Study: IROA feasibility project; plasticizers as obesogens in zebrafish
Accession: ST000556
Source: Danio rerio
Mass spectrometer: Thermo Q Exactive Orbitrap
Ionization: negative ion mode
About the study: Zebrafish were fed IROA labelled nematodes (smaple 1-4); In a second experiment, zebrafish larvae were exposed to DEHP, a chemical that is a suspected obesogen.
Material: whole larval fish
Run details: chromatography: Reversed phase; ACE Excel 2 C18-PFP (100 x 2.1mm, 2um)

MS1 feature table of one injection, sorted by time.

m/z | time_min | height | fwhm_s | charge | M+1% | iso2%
134.047 | 0.05 | 7.3e4 | 1 | - | - | -
165.906 | 0.06 | 1.1e5 | 1 | - | - | -
118.993 | 0.06 | 3.7e4 | 1 | - | - | -
90.009 | 0.06 | 3.1e4 | 1 | - | - | -
123.902 | 0.06 | 1.6e5 | 1 | - | - | -
165.041 | 0.06 | 1.3e5 | 1 | - | - | -
826.556 | 0.06 | 1.2e5 | 1 | - | - | -
116.928 | 0.06 | 1.0e5 | 1 | - | - | -
125.900 | 0.06 | 8.6e4 | 1 | - | - | -
199.887 | 0.06 | 4.2e4 | 1 | - | - | -
158.847 | 0.06 | 4.0e4 | 2 | - | - | -
82.040 | 0.06 | 2.7e4 | 1 | - | - | -
166.833 | 0.06 | 2.1e4 | 1 | - | - | -
102.956 | 0.06 | 1.5e5 | 1 | - | - | -
136.863 | 0.06 | 1.1e5 | 1 | - | - | -
248.960 | 0.06 | 9.2e4 | 1 | - | - | -
248.888 | 0.06 | 7.9e4 | 1 | - | - | -
164.957 | 0.06 | 7.7e4 | 1 | - | - | -
104.954 | 0.06 | 6.0e4 | 1 | - | - | -
140.986 | 0.06 | 5.0e4 | 2 | - | - | -
168.876 | 0.06 | 5.0e4 | 1 | - | - | -
130.875 | 0.06 | 4.8e4 | 1 | - | - | -
167.871 | 0.06 | 3.6e4 | 1 | - | - | -
316.873 | 0.06 | 3.6e4 | 1 | - | - | -
230.882 | 0.06 | 3.2e4 | 1 | - | - | -
169.868 | 0.06 | 2.6e4 | 1 | - | - | -
250.884 | 0.06 | 2.4e4 | 1 | - | - | -
145.942 | 0.07 | 1.4e5 | 1 | - | - | -
404.845 | 0.07 | 1.4e5 | 1 | - | - | -
121.029 | 0.07 | 1.4e5 | 1 | - | - | -
318.798 | 0.07 | 1.3e5 | 1 | - | - | -
482.791 | 0.07 | 1.3e5 | 1 | - | - | -
306.867 | 0.07 | 1.3e5 | 1 | - | - | -
476.776 | 0.07 | 1.3e5 | 1 | - | - | -
335.861 | 0.07 | 1.2e5 | 1 | - | - | -
147.939 | 0.07 | 1.2e5 | 1 | - | - | -
152.978 | 0.07 | 1.1e5 | 1 | - | - | -
376.850 | 0.07 | 1.1e5 | 1 | - | - | -
466.818 | 0.07 | 1.1e5 | 1 | - | - | -
388.874 | 0.07 | 9.9e4 | 1 | - | - | -
148.919 | 0.07 | 9.7e4 | 1 | - | - | -
203.937 | 0.07 | 9.5e4 | 2 | - | - | -
178.904 | 0.07 | 9.1e4 | 1 | - | - | -
333.858 | 0.07 | 8.8e4 | 1 | - | - | -
92.919 | 0.07 | 8.7e4 | 1 | - | - | -
554.720 | 0.07 | 8.4e4 | 1 | - | - | -
324.835 | 0.07 | 8.3e4 | 1 | - | - | -
174.865 | 0.07 | 7.5e4 | 1 | - | - | -
340.834 | 0.07 | 7.0e4 | 1 | - | - | -
100.953 | 0.07 | 7.0e4 | 1 | - | - | -
194.924 | 0.07 | 6.9e4 | 1 | - | - | -
386.841 | 0.07 | 6.5e4 | 1 | - | - | -
300.832 | 0.07 | 6.2e4 | 1 | - | - | -
177.900 | 0.07 | 5.5e4 | 1 | - | - | -
134.915 | 0.07 | 5.5e4 | 1 | - | - | -
252.829 | 0.07 | 5.4e4 | 1 | - | - | -
212.916 | 0.07 | 5.4e4 | 1 | - | - | -
99.949 | 0.07 | 4.8e4 | 1 | - | - | -
185.933 | 0.07 | 4.2e4 | 1 | - | - | -
133.910 | 0.07 | 4.1e4 | 1 | - | - | -
194.906 | 0.07 | 4.1e4 | 1 | - | - | -
340.855 | 0.07 | 3.8e4 | 1 | - | - | -
312.858 | 0.07 | 3.7e4 | 1 | - | - | -
325.834 | 0.07 | 3.7e4 | 1 | - | - | -
318.890 | 0.07 | 3.6e4 | 1 | - | - | -
215.010 | 0.07 | 3.6e4 | 31 | - | - | -
321.871 | 0.07 | 3.5e4 | 1 | - | - | -
157.931 | 0.07 | 3.3e4 | 2 | - | - | -
238.915 | 0.07 | 3.3e4 | 1 | - | - | -
256.920 | 0.07 | 3.3e4 | 2 | - | - | -
398.759 | 0.07 | 3.3e4 | 1 | - | - | -
124.886 | 0.07 | 3.0e4 | 1 | - | - | -
141.943 | 0.07 | 2.9e4 | 2 | - | - | -
94.916 | 0.07 | 2.5e4 | 1 | - | - | -
90.933 | 0.07 | 2.5e4 | 1 | - | - | -
118.943 | 0.07 | 2.3e4 | 1 | - | - | -
456.860 | 0.07 | 2.3e4 | 1 | - | - | -
150.916 | 0.07 | 2.2e4 | 1 | - | - | -
125.035 | 0.07 | 1.3e5 | 1 | - | - | -
198.936 | 0.07 | 1.3e5 | 31 | - | - | -
111.020 | 0.07 | 1.2e5 | 1 | - | - | -
116.035 | 0.07 | 7.8e4 | 1 | - | - | -
152.047 | 0.07 | 7.7e4 | 1 | - | - | -
140.047 | 0.07 | 5.3e4 | 1 | - | - | -
238.891 | 0.07 | 5.2e4 | 7 | - | - | -
207.931 | 0.07 | 4.2e4 | 1 | - | - | -
95.025 | 0.07 | 3.7e4 | 1 | - | - | -
78.958 | 0.07 | 3.3e4 | 1 | - | - | -
334.842 | 0.07 | 3.0e4 | 1 | - | - | -
184.929 | 0.07 | 2.8e4 | 1 | - | - | -
186.932 | 0.07 | 2.6e4 | 1 | - | - | -
84.008 | 0.08 | 1.5e5 | 3 | - | - | -
144.923 | 0.08 | 1.4e5 | 1 | - | - | -
173.926 | 0.08 | 9.9e4 | 1 | - | - | -
160.918 | 0.08 | 9.8e4 | 1 | - | - | -
112.004 | 0.08 | 8.3e4 | 6 | - | - | -
75.008 | 0.08 | 7.9e4 | 3 | - | - | -
129.936 | 0.08 | 7.5e4 | 1 | - | - | -
114.019 | 0.08 | 7.5e4 | 15 | - | - | -
123.020 | 0.08 | 6.8e4 | 2 | - | - | -
